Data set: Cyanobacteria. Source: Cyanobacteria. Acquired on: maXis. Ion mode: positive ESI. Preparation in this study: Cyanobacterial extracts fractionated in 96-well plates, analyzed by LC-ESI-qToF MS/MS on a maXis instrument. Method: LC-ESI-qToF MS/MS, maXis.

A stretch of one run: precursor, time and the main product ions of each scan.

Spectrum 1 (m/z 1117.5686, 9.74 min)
116.053 12 / 128.145 10 / 226.956 23 / 288.038 10 / 397.165 12 / 470.359 10 / 471.102 100 / 472.108 44 / 473.105 63 / 474.106 18 / 476.101 10 / 688.258 10 / 1001.771 11 / 1015.703 10

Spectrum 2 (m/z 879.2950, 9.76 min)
158.958 7 / 172.113 30 / 226.948 13 / 288.026 11 / 400.811 7 / 471.103 100 / 472.106 43 / 473.100 62 / 474.056 7 / 474.111 10 / 475.099 10 / 598.831 7 / 621.525 8 / 809.535 7

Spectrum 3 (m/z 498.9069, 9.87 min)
107.121 10 / 158.962 18 / 168.955 8 / 226.951 100 / 233.193 10 / 294.934 13 / 349.324 9 / 362.923 52 / 405.831 10 / 462.767 8 / 496.291 8 / 496.331 8 / 496.565 17 / 497.270 8

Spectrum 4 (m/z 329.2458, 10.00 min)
158.959 5 / 207.147 5 / 223.196 5 / 258.871 6 / 264.218 5 / 268.284 6 / 285.278 21 / 286.283 11 / 286.313 12 / 327.121 5 / 327.146 6 / 327.237 8 / 327.345 5 / 329.243 100

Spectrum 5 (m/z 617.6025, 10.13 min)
226.953 7 / 252.879 6 / 319.160 6 / 319.332 6 / 320.291 100 / 321.292 32 / 322.301 14 / 423.797 6 / 473.828 7 / 512.761 6 / 519.226 7 / 615.462 7

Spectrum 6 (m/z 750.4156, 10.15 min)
693.348 3 / 709.380 100 / 710.382 43 / 711.380 51 / 712.381 19 / 713.386 4

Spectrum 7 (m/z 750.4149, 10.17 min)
693.349 3 / 695.355 2 / 709.380 100 / 710.383 51 / 711.380 54 / 712.381 16 / 713.386 5

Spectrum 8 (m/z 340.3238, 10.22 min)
180.071 11 / 184.892 9 / 254.283 100 / 255.287 23 / 270.274 8 / 280.293 12 / 284.294 8 / 293.270 9 / 296.305 9 / 297.310 9 / 298.308 54 / 299.312 15 / 338.343 47 / 340.322 86

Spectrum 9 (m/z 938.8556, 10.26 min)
226.953 11 / 247.089 3 / 294.943 3 / 362.938 3 / 464.518 3 / 466.534 100 / 467.438 3 / 467.536 41 / 468.533 6 / 495.292 7 / 634.901 4 / 806.152 3 / 806.808 3 / 938.856 5

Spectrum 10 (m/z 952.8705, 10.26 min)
226.949 8 / 252.876 7 / 294.988 10 / 437.884 7 / 479.264 7 / 479.329 7 / 480.549 100 / 481.552 28 / 482.560 19 / 483.044 7 / 483.551 7 / 496.298 7 / 740.978 8 / 742.734 9

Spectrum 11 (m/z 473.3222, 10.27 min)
237.847 11 / 249.063 59 / 305.128 89 / 306.133 34 / 307.129 15 / 361.191 49 / 362.195 15 / 364.177 9 / 415.000 9 / 417.252 100 / 418.257 23 / 471.108 18 / 471.329 20 / 473.316 90

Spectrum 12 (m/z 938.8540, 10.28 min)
162.014 4 / 218.920 5 / 226.949 5 / 465.885 5 / 466.327 4 / 466.534 100 / 467.535 28 / 468.539 11 / 566.966 5 / 573.868 5 / 837.284 5 / 889.746 5 / 901.642 5 / 938.848 13

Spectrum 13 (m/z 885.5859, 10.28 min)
226.951 23 / 301.139 6 / 362.928 7 / 410.473 19 / 411.471 10 / 413.266 38 / 414.268 15 / 430.912 8 / 495.300 100 / 496.299 43 / 497.308 7 / 690.803 5 / 882.849 5 / 885.578 5

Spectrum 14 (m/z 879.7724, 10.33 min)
226.954 12 / 231.097 3 / 242.920 3 / 294.932 3 / 348.796 3 / 364.351 3 / 430.917 5 / 447.031 3 / 451.373 100 / 452.376 26 / 452.434 5 / 453.369 8 / 473.098 4 / 830.805 3

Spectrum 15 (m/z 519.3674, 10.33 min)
95.083 9 / 154.934 8 / 182.894 8 / 270.318 13 / 275.116 8 / 317.040 8 / 383.107 8 / 443.972 9 / 451.374 100 / 452.375 38 / 473.334 8 / 516.335 10 / 517.516 7 / 517.829 10

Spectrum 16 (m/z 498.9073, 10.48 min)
158.963 25 / 204.885 9 / 226.952 100 / 244.966 9 / 294.939 13 / 317.920 8 / 332.851 8 / 362.923 17 / 426.218 8 / 430.920 14 / 453.824 8 / 456.831 8 / 495.561 11 / 496.298 10

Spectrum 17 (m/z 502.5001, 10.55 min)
108.919 4 / 158.964 7 / 184.890 5 / 226.951 12 / 227.959 5 / 252.874 5 / 294.710 4 / 320.869 8 / 388.851 11 / 479.969 4 / 500.354 4 / 500.383 4 / 500.517 4 / 502.494 100

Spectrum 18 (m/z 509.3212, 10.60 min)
158.959 85 / 185.891 67 / 203.912 64 / 226.957 97 / 262.915 67 / 269.788 72 / 294.307 72 / 306.893 82 / 307.139 69 / 356.993 69 / 357.391 67 / 442.862 100 / 476.792 67 / 507.282 84

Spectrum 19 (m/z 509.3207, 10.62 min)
107.963 1 / 207.090 1 / 226.954 4 / 260.895 1 / 306.895 2 / 308.887 2 / 320.872 1 / 351.060 1 / 427.809 1 / 433.388 1 / 444.140 1 / 507.280 1 / 507.456 1 / 509.314 100

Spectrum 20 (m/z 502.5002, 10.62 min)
147.137 5 / 184.886 7 / 200.946 5 / 226.951 12 / 295.939 5 / 316.831 5 / 320.862 5 / 354.821 5 / 370.199 5 / 375.206 5 / 487.325 6 / 488.333 7 / 500.518 7 / 502.494 100

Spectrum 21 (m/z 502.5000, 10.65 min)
158.962 5 / 184.889 8 / 186.885 5 / 226.949 11 / 227.951 8 / 228.968 7 / 301.165 13 / 313.023 5 / 320.866 10 / 322.862 5 / 346.792 5 / 362.919 6 / 500.509 8 / 502.494 100

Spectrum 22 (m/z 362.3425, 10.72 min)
136.109 2 / 158.962 20 / 189.086 2 / 196.894 2 / 215.243 2 / 220.952 2 / 226.951 33 / 263.119 2 / 264.131 2 / 275.230 2 / 287.168 2 / 336.256 2 / 360.324 3 / 362.339 100

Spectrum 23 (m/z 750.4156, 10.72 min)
158.963 3 / 226.948 5 / 631.430 2 / 653.322 3 / 693.347 9 / 694.351 4 / 695.342 3 / 696.360 2 / 709.380 100 / 710.387 41 / 711.381 50 / 712.380 16 / 713.376 5

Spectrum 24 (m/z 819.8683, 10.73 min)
128.954 8 / 158.966 10 / 226.951 30 / 340.355 32 / 341.356 21 / 362.935 8 / 456.832 11 / 480.515 100 / 481.288 8 / 481.520 40 / 482.765 8 / 536.600 8 / 550.979 7 / 716.794 7

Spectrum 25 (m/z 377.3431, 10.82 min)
145.938 9 / 171.936 8 / 174.945 8 / 240.902 8 / 241.972 8 / 242.285 9 / 242.921 7 / 243.940 8 / 277.177 9 / 306.268 11 / 312.942 9 / 334.304 8 / 375.375 12 / 377.338 100

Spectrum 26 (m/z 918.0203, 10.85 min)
174.960 9 / 226.949 36 / 308.900 9 / 353.084 8 / 420.843 9 / 438.500 100 / 439.506 30 / 440.500 18 / 441.295 58 / 442.298 17 / 511.900 12 / 566.889 12 / 569.388 14 / 786.839 17

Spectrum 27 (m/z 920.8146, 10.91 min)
226.952 30 / 227.958 12 / 336.930 9 / 430.904 11 / 430.981 9 / 438.503 73 / 439.504 44 / 441.295 100 / 442.303 37 / 512.941 9 / 782.835 10 / 787.827 11 / 841.269 9 / 844.765 10

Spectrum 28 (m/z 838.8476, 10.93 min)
158.962 29 / 226.949 100 / 294.934 9 / 362.922 23 / 430.912 13 / 441.302 10 / 498.887 10 / 566.888 23 / 618.988 10 / 634.881 29 / 675.474 9 / 702.866 28 / 703.005 9 / 783.801 10

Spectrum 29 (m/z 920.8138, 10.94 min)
158.966 16 / 226.950 31 / 262.896 12 / 430.922 21 / 438.499 100 / 439.503 41 / 441.294 98 / 441.356 10 / 442.300 17 / 443.316 18 / 447.895 12 / 528.593 10 / 569.377 22 / 625.482 12

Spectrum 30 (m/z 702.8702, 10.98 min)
138.073 9 / 146.113 10 / 158.965 16 / 226.950 100 / 227.976 9 / 288.122 9 / 294.932 9 / 362.925 25 / 363.917 16 / 378.916 9 / 430.915 97 / 498.906 14 / 566.893 17 / 569.378 11

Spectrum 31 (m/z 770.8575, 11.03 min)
158.964 23 / 226.952 100 / 227.956 8 / 362.927 30 / 406.912 9 / 410.497 9 / 430.914 56 / 466.251 10 / 498.900 45 / 566.893 43 / 567.897 9 / 634.874 23 / 687.237 9 / 702.877 10

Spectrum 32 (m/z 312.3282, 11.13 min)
89.994 3 / 107.962 3 / 158.963 3 / 205.076 3 / 213.070 3 / 249.158 3 / 251.126 4 / 269.138 3 / 280.255 3 / 286.897 3 / 310.127 5 / 310.157 3 / 310.309 11 / 312.325 100

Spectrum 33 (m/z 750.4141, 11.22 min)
158.964 18 / 160.062 10 / 200.952 8 / 226.950 26 / 341.865 8 / 648.309 9 / 653.295 9 / 693.340 14 / 696.396 9 / 709.377 100 / 710.375 32 / 711.379 49 / 712.375 26 / 713.386 15

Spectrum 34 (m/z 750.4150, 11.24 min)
158.962 10 / 226.950 13 / 242.921 9 / 330.216 8 / 456.837 7 / 693.348 13 / 693.533 7 / 695.341 11 / 709.379 100 / 710.379 48 / 711.381 37 / 712.382 19 / 713.379 13 / 747.850 12

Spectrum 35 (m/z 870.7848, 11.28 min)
158.962 22 / 226.949 100 / 227.955 17 / 263.142 11 / 296.899 14 / 300.890 11 / 430.918 23 / 498.898 19 / 558.874 11 / 566.888 18 / 634.870 13 / 692.753 17 / 702.864 24 / 868.581 19

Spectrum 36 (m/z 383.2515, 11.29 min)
89.942 5 / 133.004 4 / 175.053 4 / 217.104 4 / 245.131 5 / 247.126 4 / 259.143 9 / 273.160 14 / 315.209 15 / 317.207 9 / 342.221 100 / 343.221 26 / 344.220 40 / 345.222 6

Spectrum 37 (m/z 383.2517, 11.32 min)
149.921 6 / 205.080 9 / 217.099 10 / 231.114 8 / 245.131 7 / 259.148 9 / 261.148 7 / 301.169 6 / 315.205 16 / 317.211 11 / 342.220 100 / 343.223 19 / 344.218 40 / 345.221 12

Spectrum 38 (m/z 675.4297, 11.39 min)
90.975 5 / 226.947 6 / 294.937 6 / 334.306 5 / 336.926 7 / 362.920 5 / 400.956 5 / 404.920 5 / 492.571 5 / 540.891 5 / 543.125 5 / 616.091 5 / 673.567 5 / 675.424 100

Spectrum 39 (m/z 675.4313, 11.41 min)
146.119 6 / 158.965 8 / 200.952 5 / 226.953 20 / 227.962 6 / 242.922 7 / 294.951 5 / 310.933 5 / 362.923 6 / 404.915 19 / 540.881 8 / 663.474 5 / 672.954 6 / 675.426 100

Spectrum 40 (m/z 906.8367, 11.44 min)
226.950 100 / 242.923 13 / 282.301 10 / 294.937 15 / 362.927 28 / 430.917 39 / 453.799 10 / 494.574 10 / 551.928 11 / 566.890 14 / 634.880 25 / 636.882 11 / 702.868 41 / 729.790 12

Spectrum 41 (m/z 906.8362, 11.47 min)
158.962 13 / 226.950 100 / 227.955 13 / 362.926 23 / 364.960 11 / 430.916 19 / 494.554 9 / 498.895 8 / 566.885 17 / 575.267 9 / 634.875 14 / 702.863 10 / 770.848 15 / 773.770 8

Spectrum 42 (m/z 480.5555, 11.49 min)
145.099 55 / 228.268 54 / 233.102 56 / 242.284 74 / 256.309 53 / 270.315 64 / 295.087 55 / 301.183 49 / 353.916 58 / 385.801 56 / 441.301 100 / 442.411 60 / 478.014 53 / 478.741 51

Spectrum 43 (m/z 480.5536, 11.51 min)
249.253 4 / 269.305 4 / 312.986 4 / 329.180 6 / 342.849 6 / 396.968 5 / 439.134 11 / 441.293 5 / 442.293 7 / 464.199 5 / 477.288 4 / 477.336 4 / 478.535 4 / 480.548 100

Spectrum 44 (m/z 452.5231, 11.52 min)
60.923 10 / 147.120 7 / 158.965 7 / 216.928 7 / 227.946 6 / 242.927 8 / 246.989 7 / 257.321 8 / 317.147 7 / 382.996 7 / 430.891 6 / 450.194 9 / 450.240 7 / 452.520 100

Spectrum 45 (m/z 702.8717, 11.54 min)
88.012 6 / 158.962 42 / 226.951 100 / 227.956 6 / 235.133 7 / 321.201 7 / 362.927 8 / 430.912 60 / 431.914 7 / 489.783 6 / 498.906 12 / 566.891 26 / 566.958 7 / 635.881 8

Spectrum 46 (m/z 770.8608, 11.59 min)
127.109 8 / 151.071 8 / 158.964 62 / 226.948 100 / 242.920 7 / 362.925 32 / 430.914 70 / 498.895 45 / 563.832 8 / 566.889 25 / 608.867 7 / 634.878 15 / 702.854 8 / 722.290 8

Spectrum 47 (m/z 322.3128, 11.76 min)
110.102 6 / 135.049 6 / 136.076 7 / 140.106 6 / 166.070 8 / 184.885 5 / 194.155 6 / 322.309 100

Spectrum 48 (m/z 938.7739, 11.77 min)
158.961 23 / 226.951 100 / 228.955 19 / 362.928 16 / 430.915 37 / 466.534 10 / 498.904 9 / 522.601 14 / 524.409 11 / 542.910 19 / 634.868 11 / 770.859 15 / 833.780 11 / 888.916 12

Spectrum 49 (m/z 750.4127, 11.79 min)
226.951 23 / 453.227 9 / 488.797 9 / 494.563 15 / 494.875 12 / 536.567 10 / 650.284 10 / 709.375 100 / 710.382 43 / 711.380 31 / 712.383 22 / 746.846 14 / 747.859 13 / 748.873 12

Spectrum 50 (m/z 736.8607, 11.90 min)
158.962 16 / 200.045 12 / 219.173 9 / 222.260 11 / 226.949 100 / 362.924 39 / 366.899 11 / 430.911 53 / 431.913 18 / 447.890 11 / 530.832 12 / 566.885 19 / 634.844 9 / 734.672 10

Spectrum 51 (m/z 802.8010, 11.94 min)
122.095 8 / 146.118 9 / 158.963 17 / 226.949 100 / 243.939 9 / 362.929 12 / 430.921 16 / 431.916 11 / 441.298 10 / 463.843 8 / 464.259 8 / 495.565 8 / 498.901 22 / 530.870 10

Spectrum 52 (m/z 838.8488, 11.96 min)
158.961 26 / 226.951 100 / 227.955 12 / 294.937 12 / 311.930 8 / 362.925 28 / 430.913 37 / 431.900 9 / 498.898 15 / 566.888 58 / 567.897 8 / 634.875 39 / 702.863 46 / 703.871 11

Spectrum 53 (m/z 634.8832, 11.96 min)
158.963 46 / 226.950 100 / 294.938 17 / 362.928 59 / 363.922 11 / 430.913 58 / 431.913 14 / 498.898 17 / 569.387 11 / 631.116 16 / 631.424 11 / 632.115 25 / 632.996 11 / 633.108 13

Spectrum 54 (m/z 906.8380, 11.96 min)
158.964 11 / 226.952 100 / 362.923 37 / 363.930 10 / 430.906 16 / 463.195 9 / 498.895 15 / 566.892 13 / 627.229 8 / 634.871 28 / 702.859 14 / 770.842 13 / 771.855 8 / 838.843 10

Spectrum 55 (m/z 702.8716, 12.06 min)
158.960 41 / 226.949 100 / 294.937 8 / 295.007 7 / 302.198 7 / 305.080 7 / 362.922 51 / 430.910 51 / 431.942 7 / 432.922 11 / 498.902 9 / 566.888 19 / 569.379 8 / 634.938 7

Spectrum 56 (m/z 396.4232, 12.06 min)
158.963 40 / 184.886 15 / 226.951 41 / 284.291 100 / 285.302 31 / 323.253 19 / 371.240 20

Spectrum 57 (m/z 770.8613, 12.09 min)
158.960 9 / 226.949 100 / 235.132 8 / 362.924 16 / 417.001 6 / 430.913 38 / 431.915 6 / 473.809 5 / 498.900 16 / 499.896 10 / 540.449 5 / 566.885 29 / 566.955 7 / 634.875 14

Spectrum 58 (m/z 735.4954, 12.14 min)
158.964 16 / 226.949 100 / 243.942 9 / 362.924 18 / 407.851 6 / 430.914 49 / 485.062 8 / 498.897 26 / 499.903 7 / 522.610 7 / 566.887 16 / 634.867 6 / 644.782 7 / 732.673 6

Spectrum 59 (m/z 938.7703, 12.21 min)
158.965 16 / 226.951 100 / 227.010 12 / 227.958 12 / 243.955 11 / 294.944 19 / 362.924 26 / 363.937 12 / 430.907 15 / 566.887 20 / 634.877 12 / 635.909 14 / 770.850 21 / 805.344 13

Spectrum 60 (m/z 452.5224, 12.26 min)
158.961 6 / 190.987 7 / 200.237 6 / 214.243 7 / 218.915 8 / 226.953 9 / 242.282 9 / 261.041 7 / 268.943 9 / 270.987 7 / 326.883 7 / 350.807 6 / 371.093 6 / 452.519 100

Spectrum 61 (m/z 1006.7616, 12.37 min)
226.950 100 / 243.940 9 / 276.211 9 / 327.001 9 / 362.926 17 / 428.175 10 / 430.919 16 / 498.905 16 / 632.384 9 / 634.888 20 / 702.866 17 / 834.815 11 / 838.833 10 / 941.884 11

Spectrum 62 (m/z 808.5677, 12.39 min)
133.081 5 / 144.879 4 / 146.116 100 / 146.148 4 / 147.119 15 / 226.950 19 / 362.924 12 / 430.906 9 / 431.918 4 / 472.911 5 / 566.884 6 / 608.928 6 / 685.434 4 / 770.838 6

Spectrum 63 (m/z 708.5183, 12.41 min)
226.951 15 / 439.204 28 / 440.201 8 / 495.264 49 / 496.265 18 / 551.327 27 / 552.327 11 / 607.394 23 / 663.454 54 / 664.457 39 / 705.134 8 / 706.141 8 / 706.472 13 / 708.510 100

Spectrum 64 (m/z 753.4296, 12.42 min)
94.063 7 / 146.117 20 / 226.953 27 / 337.278 7 / 430.914 7 / 636.507 8 / 685.436 100 / 686.438 52 / 687.436 16 / 709.379 20 / 710.378 21 / 711.379 21 / 728.489 11 / 750.497 8

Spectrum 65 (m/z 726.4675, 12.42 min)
685.436 100 / 686.440 42 / 687.442 12 / 688.445 2

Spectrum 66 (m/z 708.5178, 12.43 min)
226.949 12 / 383.143 9 / 439.204 9 / 495.266 45 / 496.266 12 / 551.330 29 / 552.332 13 / 607.394 12 / 608.400 8 / 663.456 69 / 664.455 44 / 665.468 10 / 666.458 7 / 708.512 100

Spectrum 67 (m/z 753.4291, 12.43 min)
146.116 10 / 158.962 15 / 197.973 5 / 226.952 13 / 423.261 5 / 685.435 100 / 685.528 7 / 686.444 43 / 687.440 11 / 709.377 26 / 710.386 15 / 711.375 14 / 712.378 5 / 753.426 15

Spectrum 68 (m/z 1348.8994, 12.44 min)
226.951 4 / 685.439 100 / 685.647 2 / 686.442 58 / 687.444 13 / 1348.889 9

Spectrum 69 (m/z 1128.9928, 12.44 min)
226.950 10 / 296.319 3 / 466.535 100 / 467.537 26 / 468.540 12 / 494.557 3 / 566.945 3 / 570.295 3 / 634.862 3 / 685.428 3 / 702.860 4 / 765.814 3 / 770.856 3 / 1128.988 12

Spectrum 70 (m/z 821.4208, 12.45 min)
157.083 12 / 158.165 8 / 160.113 9 / 163.125 7 / 226.952 11 / 336.928 7 / 366.910 8 / 411.147 7 / 685.437 100 / 686.438 45 / 687.437 12 / 688.451 9 / 702.870 8 / 726.432 9

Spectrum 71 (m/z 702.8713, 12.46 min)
158.964 36 / 226.952 100 / 227.958 10 / 294.941 12 / 362.925 22 / 430.915 83 / 495.268 10 / 498.898 35 / 500.908 8 / 540.929 8 / 566.897 10 / 634.886 16 / 663.451 12 / 685.429 9

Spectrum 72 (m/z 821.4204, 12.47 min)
105.078 6 / 131.082 7 / 156.136 6 / 158.961 8 / 159.092 6 / 161.112 8 / 162.110 10 / 226.950 22 / 447.912 12 / 685.435 100 / 686.438 31 / 687.446 9 / 688.447 7 / 724.718 6

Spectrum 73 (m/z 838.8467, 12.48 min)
158.963 27 / 173.104 10 / 175.120 15 / 177.138 8 / 226.951 100 / 362.926 24 / 430.913 28 / 498.899 18 / 566.886 61 / 567.898 10 / 634.873 23 / 685.438 8 / 702.865 49 / 770.855 18

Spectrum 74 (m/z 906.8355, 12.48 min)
226.950 100 / 227.959 10 / 284.170 9 / 294.940 15 / 362.923 40 / 430.910 22 / 498.902 14 / 566.885 16 / 634.874 30 / 635.883 12 / 685.437 9 / 702.865 8 / 770.840 14 / 838.844 12

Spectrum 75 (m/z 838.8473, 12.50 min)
158.962 13 / 173.100 7 / 175.124 12 / 226.950 100 / 362.925 23 / 430.911 50 / 498.898 20 / 566.886 86 / 634.871 21 / 702.859 65 / 703.859 13 / 770.846 12 / 771.839 9 / 838.839 14

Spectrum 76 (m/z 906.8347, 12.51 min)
117.022 10 / 158.959 10 / 226.950 100 / 294.940 11 / 362.925 38 / 430.918 25 / 498.898 24 / 564.499 9 / 566.882 24 / 634.874 22 / 702.859 23 / 703.860 9 / 770.847 18 / 838.829 10
